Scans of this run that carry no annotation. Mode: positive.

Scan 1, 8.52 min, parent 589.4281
81.069(29)
111.081(32)
411.362(527)
412.366(136)
520.257(26)
558.020(84)
587.548(147)
589.429(999)

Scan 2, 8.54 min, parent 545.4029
140.065(22)
494.000(24)
545.402(999)

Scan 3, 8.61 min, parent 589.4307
519.255(64)
558.025(106)
586.053(56)
587.546(404)
589.430(999)

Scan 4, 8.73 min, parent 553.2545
550.629(999)
551.632(430)
553.257(758)

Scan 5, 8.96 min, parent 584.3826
123.042(94)
133.081(66)
209.117(71)
237.107(88)
311.292(74)
558.018(279)
581.279(89)
581.377(84)
584.382(999)

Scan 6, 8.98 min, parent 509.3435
123.043(79)
187.147(51)
507.349(99)
509.346(999)

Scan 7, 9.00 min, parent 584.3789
128.953(193)
174.951(132)
180.072(116)
209.076(146)
476.004(148)
558.020(431)
581.276(155)
581.395(174)
584.380(999)

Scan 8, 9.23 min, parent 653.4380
139.076(59)
197.075(58)
211.092(89)
311.292(53)
465.338(111)
651.414(238)
653.440(999)

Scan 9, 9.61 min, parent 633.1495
223.064(35)
251.130(42)
255.121(28)
287.012(35)
343.018(28)
355.070(41)
357.068(53)
631.448(57)
633.152(999)

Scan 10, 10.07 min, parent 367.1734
184.889(999)
307.115(821)
367.169(694)

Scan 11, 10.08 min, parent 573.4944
123.041(97)
137.056(46)
184.889(58)
242.847(72)
571.458(78)
573.493(999)

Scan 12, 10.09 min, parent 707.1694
184.074(50)
184.890(27)
223.066(25)
287.005(34)
357.068(43)
361.027(29)
373.102(21)
395.159(23)
704.507(20)
705.368(25)
705.468(23)
705.518(34)
707.169(999)

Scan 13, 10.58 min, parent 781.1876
123.044(33)
138.907(36)
163.147(34)
195.101(41)
223.061(59)
281.052(52)
297.087(50)
342.768(33)
343.026(36)
355.068(161)
356.070(96)
357.065(47)
358.072(37)
359.030(45)
361.026(50)
385.184(51)
781.190(999)

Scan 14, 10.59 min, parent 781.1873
73.047(28)
123.042(39)
149.044(23)
150.046(34)
179.069(23)
184.073(28)
209.077(29)
281.053(22)
283.049(26)
285.007(43)
299.061(34)
309.132(27)
342.022(23)
355.069(59)
356.068(43)
357.071(94)
361.033(23)
373.099(45)
374.100(32)
395.203(23)
777.570(25)
781.188(999)

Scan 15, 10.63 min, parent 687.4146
80.949(54)
123.040(54)
124.048(45)
177.086(56)
197.079(63)
207.063(44)
211.092(47)
253.107(64)
293.135(45)
295.152(41)
349.199(46)
684.449(43)
685.359(74)
685.436(314)
685.568(68)
685.619(51)
687.416(999)

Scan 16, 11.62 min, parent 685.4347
123.041(74)
181.082(91)
223.093(82)
237.114(83)
253.142(67)
255.121(51)
279.154(50)
295.159(67)
627.514(47)
683.388(83)
683.436(86)
683.545(101)
685.437(999)

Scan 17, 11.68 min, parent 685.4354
123.040(139)
140.074(53)
158.961(47)
177.090(53)
181.084(115)
193.082(41)
209.081(145)
223.093(77)
226.952(65)
237.110(83)
267.119(52)
269.137(48)
295.152(45)
311.144(54)
329.154(72)
335.146(44)
341.157(50)
354.201(47)
365.026(51)
439.237(42)
682.534(52)
683.356(46)
683.436(130)
683.619(53)
685.436(999)

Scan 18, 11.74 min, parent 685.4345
123.041(48)
132.986(55)
137.056(51)
181.084(89)
197.078(37)
209.079(42)
209.115(38)
235.129(40)
239.126(43)
265.138(62)
311.180(37)
323.147(44)
367.170(43)
627.576(46)
683.423(106)
683.555(74)
685.434(999)

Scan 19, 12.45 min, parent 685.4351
121.067(26)
123.043(80)
137.055(25)
140.069(18)
179.068(24)
191.031(19)
193.083(33)
197.079(40)
209.078(28)
211.091(19)
217.105(28)
243.942(20)
253.104(25)
255.122(19)
275.085(18)
295.152(29)
381.194(21)
404.234(18)
682.418(29)
683.362(21)
683.432(43)
683.515(31)
683.601(33)
683.629(37)
685.436(999)

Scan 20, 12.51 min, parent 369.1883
123.045(426)
163.075(273)
175.040(294)
179.070(396)
179.105(252)
181.085(999)
183.061(441)
193.082(456)
209.078(330)
223.092(462)
237.108(585)
309.164(330)
311.111(228)
367.172(342)
367.209(243)
369.185(345)

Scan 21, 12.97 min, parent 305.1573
167.995(136)
212.238(93)
303.141(254)
305.156(999)

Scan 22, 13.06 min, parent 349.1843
80.948(52)
235.093(42)
245.040(35)
289.131(48)
293.138(120)
347.168(183)
347.213(36)
349.185(999)

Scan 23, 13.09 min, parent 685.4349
90.976(46)
107.969(46)
123.040(66)
135.000(55)
158.962(61)
193.084(54)
216.926(52)
217.107(82)
349.172(54)
351.149(49)
369.187(46)
683.347(99)
683.433(166)
685.437(999)

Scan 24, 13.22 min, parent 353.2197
107.060(51)
124.086(103)
125.084(46)
148.087(625)
149.090(40)
189.110(72)
230.141(999)
231.140(140)
254.140(103)

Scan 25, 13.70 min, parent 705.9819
90.977(50)
602.026(121)
622.028(83)
644.009(999)
645.020(153)
705.984(277)

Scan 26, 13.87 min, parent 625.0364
477.990(40)
540.006(115)
622.029(999)
623.031(176)

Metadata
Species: Homo sapiens
Acquired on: maXis
Study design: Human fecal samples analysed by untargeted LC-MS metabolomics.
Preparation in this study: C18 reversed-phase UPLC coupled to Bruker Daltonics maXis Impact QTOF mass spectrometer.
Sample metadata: method: C18 reversed-phase UPLC, Bruker maXis Impact QTOF; material: feces
Dataset: ONR - Human- QTOF
